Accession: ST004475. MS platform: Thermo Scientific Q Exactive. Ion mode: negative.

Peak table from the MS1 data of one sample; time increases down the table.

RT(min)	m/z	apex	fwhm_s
6.05	586.973	8.6e4	5
6.05	926.965	7.7e4	6
6.05	780.501	4.6e4	3
6.06	463.012	3.1e5	13
6.06	238.994	1.4e5	11
6.06	791.981	1.0e5	3
6.06	750.978	8.1e4	4
6.07	140.999	2.9e5	6
6.07	283.028	2.8e5	16
6.07	141.037	2.3e5	8
6.07	328.984	2.0e5	28
6.07	120.017	1.4e5	3
6.07	297.153	1.1e5	3
6.07	122.022	1.0e5	13
6.07	159.066	1.0e5	2
6.07	873.983	9.3e4	2
6.07	762.959	9.3e4	4
6.07	614.985	7.8e4	4
6.07	226.027	7.2e4	2
6.07	529.037	4.1e4	5
6.07	333.192	3.9e4	6
6.08	417.322	2.5e5	15
6.08	140.910	2.1e5	6
6.08	472.003	1.9e5	7
6.08	447.066	1.3e5	12
6.08	361.187	1.0e5	7
6.08	709.978	9.6e4	5
6.08	519.347	9.3e4	12
6.08	914.984	9.1e4	4
6.08	365.063	7.5e4	5
6.08	475.255	7.3e4	3
6.08	844.963	7.0e4	6
6.08	211.059	4.1e4	7
6.09	402.037	2.3e5	6
6.09	82.003	1.7e5	8
6.09	566.043	1.2e5	5
6.09	433.244	1.0e5	4
6.09	346.260	8.3e4	8
6.09	435.260	6.8e4	7
6.09	553.987	5.7e4	6
6.09	593.354	3.3e4	6
6.10	449.239	1.0e5	6
6.10	668.977	1.0e5	6
6.10	111.045	9.5e4	7
6.10	269.212	7.7e4	5
6.10	92.034	7.6e4	5
6.10	532.982	7.5e4	9
6.10	648.046	7.0e4	4
6.10	285.026	6.0e4	3
6.10	139.039	6.0e4	5
6.10	283.155	3.1e4	7
6.11	99.045	1.6e5	10
6.11	352.213	1.1e5	7
6.11	95.050	8.7e4	5
6.11	224.165	8.1e4	9
6.11	177.092	6.8e4	5
6.11	554.007	6.5e4	4
6.11	335.090	3.2e4	6
6.12	320.034	3.1e5	5
6.12	94.981	2.8e5	11
6.12	307.997	2.6e5	7
6.12	265.075	2.5e5	10
6.12	484.040	2.0e5	6
6.12	305.160	1.4e5	7
6.12	419.229	1.2e5	5
6.12	377.218	1.1e5	5
6.12	197.049	9.7e4	3
6.12	163.024	8.8e4	7
6.12	393.213	8.2e4	3
6.12	319.176	7.9e4	5
6.12	403.233	7.5e4	4
6.12	273.134	7.4e4	6
6.12	243.124	6.9e4	7
6.12	395.192	6.6e4	5
6.12	451.255	6.5e4	5
6.12	463.255	6.2e4	3
6.12	421.208	6.2e4	4
6.12	139.077	5.9e4	3
6.12	389.218	5.8e4	3
6.12	493.265	5.6e4	5
6.12	303.145	5.6e4	5
6.12	131.091	5.6e4	34
6.12	359.207	5.1e4	5
6.12	235.973	4.9e4	6
6.12	517.301	4.9e4	5
6.12	109.030	4.9e4	7
6.12	417.213	4.9e4	4
6.12	195.102	4.7e4	6
6.12	459.260	4.7e4	6
6.12	387.202	4.5e4	5
6.12	553.323	4.3e4	3
6.12	377.182	4.1e4	6
6.13	341.109	2.4e5	3
6.13	97.066	2.2e5	5
6.13	401.130	1.7e5	6
6.13	238.031	1.6e5	5
6.13	437.239	1.6e5	6
6.13	259.091	1.6e5	2
6.13	333.155	1.5e5	5
6.13	317.160	1.5e5	5
6.13	246.041	1.4e5	4
6.13	321.155	1.2e5	5
6.13	375.202	1.2e5	7
6.13	391.197	1.1e5	5
6.13	421.244	1.1e5	8
6.13	460.330	1.1e5	5
6.13	299.150	9.8e4	5
6.13	435.223	8.8e4	3
6.13	165.028	8.7e4	4
6.13	215.065	8.5e4	2
6.13	453.234	8.4e4	5
6.13	335.171	8.2e4	4
6.13	180.038	7.9e4	4
6.13	535.312	7.3e4	2
6.13	321.192	6.9e4	3
6.13	217.108	6.8e4	5
6.13	124.052	6.7e4	26
6.13	194.988	6.6e4	6
6.13	239.060	6.5e4	8
6.13	415.234	6.4e4	6
6.13	483.132	6.3e4	2
6.13	153.092	6.1e4	3
6.13	519.317	5.4e4	5
6.13	291.145	5.2e4	6
6.13	507.280	5.0e4	4
6.13	509.296	4.6e4	3
6.13	261.134	4.4e4	4
6.13	337.187	4.3e4	5
6.13	361.223	4.3e4	7
6.14	311.168	2.2e5	4
6.14	379.197	2.0e5	6
6.14	259.118	1.4e5	4
6.14	477.270	1.1e5	7
6.14	241.108	1.1e5	5
6.14	137.061	1.0e5	9
6.14	495.281	9.2e4	5
6.14	168.066	9.1e4	6
6.14	277.129	8.9e4	3
6.14	164.072	8.2e4	36
6.14	511.275	7.7e4	3
6.14	244.130	7.3e4	3
6.14	168.002	7.3e4	2
6.14	275.150	7.2e4	5
6.14	373.187	6.2e4	6
6.14	97.029	5.6e4	5
6.14	99.047	5.6e4	55
6.14	289.129	5.6e4	3
6.14	345.192	5.5e4	6
6.14	114.020	5.3e4	6
6.14	349.187	4.8e4	4
6.14	196.011	4.6e4	8
6.14	315.145	4.6e4	6
6.14	297.243	4.6e4	8
6.14	379.233	4.5e4	4
6.14	215.115	4.5e4	4
6.14	403.197	4.4e4	6
6.14	447.259	4.1e4	5
6.14	551.307	4.1e4	6
6.14	225.113	3.8e4	7
6.14	287.150	3.8e4	5
6.14	303.181	3.7e4	5
6.14	395.228	3.6e4	3
6.14	121.066	3.0e4	7
6.15	279.092	3.4e5	8
6.15	103.957	3.1e5	7
6.15	114.936	2.6e5	3
6.15	363.202	2.4e5	6
6.15	164.039	2.3e5	12
6.15	159.002	2.3e5	6
6.15	325.184	2.0e5	5
6.15	105.955	1.7e5	33
6.15	145.050	9.9e4	8
6.15	461.275	8.2e4	4
6.15	193.065	7.9e4	14
6.15	357.192	7.8e4	6
6.15	331.176	7.1e4	4
6.15	405.213	6.8e4	5
6.15	153.056	6.3e4	5
6.15	301.166	6.0e4	11
6.15	403.264	5.7e4	4
6.15	431.228	5.4e4	7
6.15	151.076	5.3e4	5
6.15	213.964	5.3e4	2
6.15	249.016	4.8e4	5
6.15	329.161	4.7e4	7
6.15	345.155	4.2e4	8
6.15	83.001	4.1e4	4
6.15	124.040	4.0e4	9
6.15	109.066	3.9e4	4
6.15	491.285	3.7e4	4
6.15	289.166	3.2e4	5
6.17	116.929	2.0e5	3
6.17	151.051	4.2e4	16
6.17	316.978	3.1e4	6
6.18	116.072	3.4e5	89
6.18	87.009	2.1e5	13
6.18	158.910	5.5e4	6
6.18	87.020	4.9e4	37
6.18	163.941	3.6e4	23
6.18	598.954	3.6e4	5
6.18	285.026	3.5e4	3
6.18	195.077	3.3e4	3
6.19	141.966	8.6e4	8
6.19	236.971	6.9e4	22
6.19	215.051	6.7e4	11
6.19	140.856	5.7e4	7
6.19	450.980	5.6e4	13
6.19	112.923	5.0e4	23
6.19	110.036	4.8e4	15
6.19	166.051	4.6e4	21
6.19	162.940	4.4e4	3
6.19	516.951	4.3e4	8
6.19	338.999	3.8e4	24
6.19	122.061	3.4e4	162
6.20	130.061	1.6e5	76
6.20	158.989	1.3e5	28
6.20	123.056	9.1e4	27
6.20	164.042	6.5e4	18
6.20	152.919	5.4e4	19
6.20	103.025	5.2e4	20
6.20	147.963	4.9e4	6
6.20	118.030	3.5e4	69
6.21	230.039	6.9e4	6
6.21	148.970	6.2e4	6
6.21	196.073	3.0e4	30
6.22	127.997	3.5e5	6
6.22	165.038	1.3e5	21
6.22	119.976	7.8e4	14
6.22	141.049	4.2e4	7
6.22	168.030	3.4e4	16
6.22	166.983	3.3e4	9
6.22	101.981	9.2e4	8
6.23	148.906	1.4e5	6
6.24	368.977	8.0e4	13
6.24	135.971	8.0e4	21
6.24	128.045	6.5e4	55
6.24	117.929	6.1e4	13
6.24	161.885	5.5e4	6
6.24	106.041	4.4e4	15
6.24	112.999	4.3e4	25
6.25	158.939	2.8e5	18
6.25	88.004	2.0e5	21
6.25	246.981	1.8e5	84
6.25	159.887	1.5e5	9
6.25	157.994	7.0e4	27
6.25	145.971	3.3e4	45
6.25	142.925	3.1e4	13
6.26	119.024	6.1e4	9
6.26	161.884	3.5e4	9
6.27	253.086	1.0e5	7
6.27	94.972	4.7e4	29
6.27	434.948	4.5e4	14
6.28	124.984	8.1e4	8
6.28	90.028	5.0e4	18
6.28	191.020	4.5e4	14
6.28	139.015	3.3e4	33
6.29	160.935	3.2e5	14
6.29	148.906	1.7e5	2
6.29	164.984	4.8e4	18
6.29	121.072	3.3e4	18
6.29	232.979	3.0e4	14
6.30	203.023	1.7e5	26
6.30	220.996	7.2e4	21
6.30	202.029	6.9e4	25
6.30	165.040	6.8e4	14
6.30	114.020	6.0e4	189
6.30	213.015	5.5e4	22
6.30	352.945	5.4e4	20
6.30	116.979	4.7e4	4
6.30	161.936	4.1e4	17
6.30	125.061	3.9e4	112
6.30	130.931	3.7e4	35
6.30	153.031	3.6e4	16
6.30	83.050	3.2e4	7
6.31	116.035	1.1e5	23
6.31	159.939	9.9e4	15
6.31	141.966	4.9e4	7
6.31	149.046	4.5e4	17
6.31	120.987	3.2e4	42
6.32	123.858	4.9e4	4
6.32	158.082	4.2e4	42
6.32	105.961	3.7e4	142
6.32	163.040	3.1e4	109
6.33	99.009	1.4e5	11
6.33	135.030	4.9e4	11
6.33	105.019	4.1e4	30
6.33	74.033	3.0e4	11
6.34	123.947	5.5e4	4
6.34	158.911	4.6e4	12
6.35	159.066	2.4e5	53
6.35	286.974	8.5e4	37
6.35	231.087	7.8e4	56
6.35	147.069	5.9e4	14
6.35	183.005	4.0e4	97
6.36	309.068	4.6e4	16
6.36	249.047	3.6e4	15
6.36	141.894	3.4e4	21
6.36	125.036	3.2e4	44
6.37	123.858	6.6e4	6
6.37	217.108	6.1e4	47
6.37	116.979	5.9e4	6
6.37	125.855	4.7e4	6
6.37	83.001	4.0e4	15
6.37	120.029	3.3e4	5
6.37	216.901	3.1e4	15
6.37	257.139	2.9e4	164
6.38	177.077	1.3e5	15
6.38	314.946	1.2e5	24
6.38	161.082	7.6e4	14
6.38	143.046	6.1e4	13
6.38	347.171	2.9e4	5
6.39	227.065	2.2e5	16
6.39	233.103	6.7e4	55
6.39	198.061	4.6e4	12
6.40	127.051	1.7e5	16
6.40	92.975	1.2e5	46
6.40	256.995	4.7e4	22
6.40	289.129	3.9e4	47
6.40	146.054	3.5e4	17
6.41	234.976	1.7e5	28
6.41	136.862	1.5e5	18
6.41	259.119	1.3e5	52
6.41	215.092	1.2e5	163
6.41	105.039	7.7e4	5
6.41	123.946	7.3e4	10
6.41	125.945	5.4e4	10
6.41	140.999	5.1e4	6
6.41	110.025	4.5e4	52
6.41	167.044	4.0e4	12
6.41	191.092	3.7e4	16
6.41	132.917	3.2e4	13
6.41	169.050	3.2e4	32
6.41	303.145	3.2e4	17
6.41	144.030	3.1e4	18
6.41	156.067	3.0e4	56
6.42	138.860	9.7e4	18
6.42	179.919	7.5e4	24
6.42	130.051	6.0e4	36
6.42	212.093	4.0e4	18
6.42	247.119	3.0e4	52
6.43	99.926	2.7e5	19
6.43	245.103	6.1e4	57
6.43	232.975	5.6e4	26
6.43	120.038	3.2e4	18
6.43	197.055	3.1e4	11
6.43	204.968	3.0e4	20
6.44	174.992	2.5e5	24
6.44	143.915	2.2e5	18
6.44	157.871	1.3e5	13
6.44	184.919	1.0e5	15
6.44	72.009	7.7e4	26
6.44	203.092	7.1e4	92
6.44	203.930	4.9e4	14
6.44	102.020	4.3e4	17
6.44	164.035	4.2e4	58
6.44	163.061	3.6e4	16
6.45	103.957	3.4e5	42
6.45	157.872	2.3e5	14
6.45	159.869	1.0e5	11
6.45	105.039	9.2e4	2
6.45	201.077	8.5e4	172
6.45	141.895	4.2e4	16
6.45	248.973	3.5e4	48
6.45	181.917	3.4e4	18
6.45	161.885	3.0e4	5
6.46	175.061	1.2e5	97
6.46	139.897	8.3e4	21
6.46	290.023	3.7e4	12
6.47	186.038	3.4e5	18
6.47	268.041	5.8e4	10
6.47	206.942	3.5e4	161
6.48	271.228	3.3e4	35
6.48	248.013	3.0e4	13
6.49	124.007	7.1e4	7
6.49	152.986	4.6e4	7
6.50	179.035	3.0e4	9
6.51	310.935	3.7e4	30
6.52	201.113	7.8e4	12
6.52	183.898	3.4e4	36
6.53	189.013	1.9e5	18
6.53	181.014	5.7e4	8
6.53	137.905	4.8e4	45
6.53	188.018	3.5e4	18
6.55	231.060	6.3e4	14
6.56	227.937	9.1e4	6
6.56	202.072	4.7e4	6
6.56	106.041	4.5e4	8
6.56	144.028	4.5e4	18
6.56	166.996	3.1e4	5
6.57	148.024	5.6e4	6
6.57	104.069	3.7e4	12
6.58	182.009	5.5e4	20
6.59	140.036	1.4e5	5
6.59	184.025	7.0e4	5
6.59	96.046	6.9e4	6
6.60	94.030	9.2e4	16
6.60	104.070	3.2e4	15
6.61	135.021	7.0e4	11
6.62	83.001	5.3e4	15
6.65	186.104	1.7e5	404
